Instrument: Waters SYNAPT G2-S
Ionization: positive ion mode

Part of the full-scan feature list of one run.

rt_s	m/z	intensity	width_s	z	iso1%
292	415.993	7.0e3	6	1	12
292	834.509	2.8e3	4	-	-
294	104.992	1.6e5	10	1	2
294	843.516	4.2e3	7	1	15
295	515.005	2.9e5	9	1	9
295	268.997	2.7e5	9	1	4
295	433.003	2.2e5	9	1	7
295	186.995	2.1e5	10	1	3
295	843.015	1.7e5	7	1	15
295	679.010	1.3e5	9	1	12
295	761.013	1.3e5	9	1	14
295	597.008	1.1e5	9	1	11
295	351.000	2.5e4	9	1	9
295	802.013	6.1e3	7	2	58
297	776.987	2.9e3	13	1	21
299	784.973	3.0e3	10	1	24
300	530.979	5.1e3	15	1	15
300	128.953	3.1e3	8	-	-
300	702.971	2.8e3	11	1	21
300	694.985	2.7e3	11	1	20
300	620.968	2.7e3	10	-	-
301	284.971	5.1e3	16	1	8
301	448.976	4.1e3	15	1	11
301	612.982	2.9e3	15	1	20
302	202.969	3.0e3	10	-	-
302	219.034	2.8e3	9	-	-
305	382.049	4.7e3	9	1	20
305	321.115	3.2e3	8	1	24
305	177.024	2.9e3	8	-	-
306	277.088	5.9e3	9	1	11
306	360.068	3.0e3	11	1	22
306	184.036	2.7e3	12	1	10
308	325.051	1.1e4	6	1	12
308	347.033	9.3e3	7	1	11
308	363.007	5.8e3	6	1	9
308	355.262	5.1e3	6	1	27
308	149.021	3.5e3	6	-	-
308	593.327	2.6e3	7	1	31
309	127.039	1.2e4	6	1	5
309	303.070	2.6e3	6	1	18
314	165.063	5.4e3	22	1	10
314	123.055	2.4e3	7	-	-
316	270.180	3.2e3	8	1	15
317	311.159	4.8e3	6	1	14
319	211.068	3.7e3	6	-	-
322	245.160	5.5e3	10	1	10
325	198.087	4.1e3	5	-	-
326	143.081	1.2e5	9	1	5
328	215.138	2.7e3	13	1	10
329	160.108	6.0e3	12	-	-
330	229.154	1.4e4	23	1	13
330	241.154	6.8e3	24	1	16
330	275.159	2.8e3	16	-	-
331	207.112	8.1e3	15	1	12
331	281.149	2.9e3	9	1	19
332	338.086	5.1e4	5	1	14
332	162.055	1.9e4	5	1	12
332	376.041	3.0e3	6	1	13
332	360.067	2.8e3	6	1	16
332	152.056	2.5e3	10	1	9
337	271.139	1.9e4	8	1	11
349	168.051	2.5e3	14	-	-
351	162.112	3.1e5	24	1	6
351	103.039	1.7e4	24	1	4
352	132.077	6.0e4	18	1	5
352	102.091	4.3e3	24	1	8
352	152.056	2.5e3	7	1	8
357	447.090	2.4e3	6	-	-
360	241.154	5.1e3	35	1	15
361	290.149	2.3e3	8	1	23
362	124.087	3.6e3	28	-	-
363	190.143	2.4e3	9	1	13
364	144.102	3.9e3	8	1	7
365	190.118	2.5e3	10	1	13
368	146.092	2.6e4	15	1	7
369	253.154	4.5e3	10	1	16
369	255.133	4.1e3	9	1	14
369	344.206	2.3e3	10	1	21
370	297.143	7.3e5	8	1	12
370	192.102	1.1e4	9	1	12
370	240.107	3.6e3	26	1	12
370	210.112	3.3e3	9	1	22
370	129.066	2.6e3	10	-	-
373	365.104	2.7e4	19	1	11
373	381.078	1.7e4	19	1	13
373	145.049	4.0e3	10	-	-
374	176.103	5.3e3	8	1	11
374	127.039	4.9e3	11	-	-
375	270.064	7.1e3	7	1	11
375	252.053	2.6e3	8	1	10
378	229.154	1.2e5	7	1	10
379	226.107	1.2e4	7	1	14
379	301.150	5.8e3	6	1	15
381	284.171	2.9e3	9	1	20
384	313.139	2.8e3	7	1	15
385	160.108	6.6e3	15	1	10
385	295.128	5.0e3	8	1	22
385	200.102	2.3e3	7	1	13
386	217.129	3.3e4	17	1	9
386	231.170	2.2e4	8	1	12
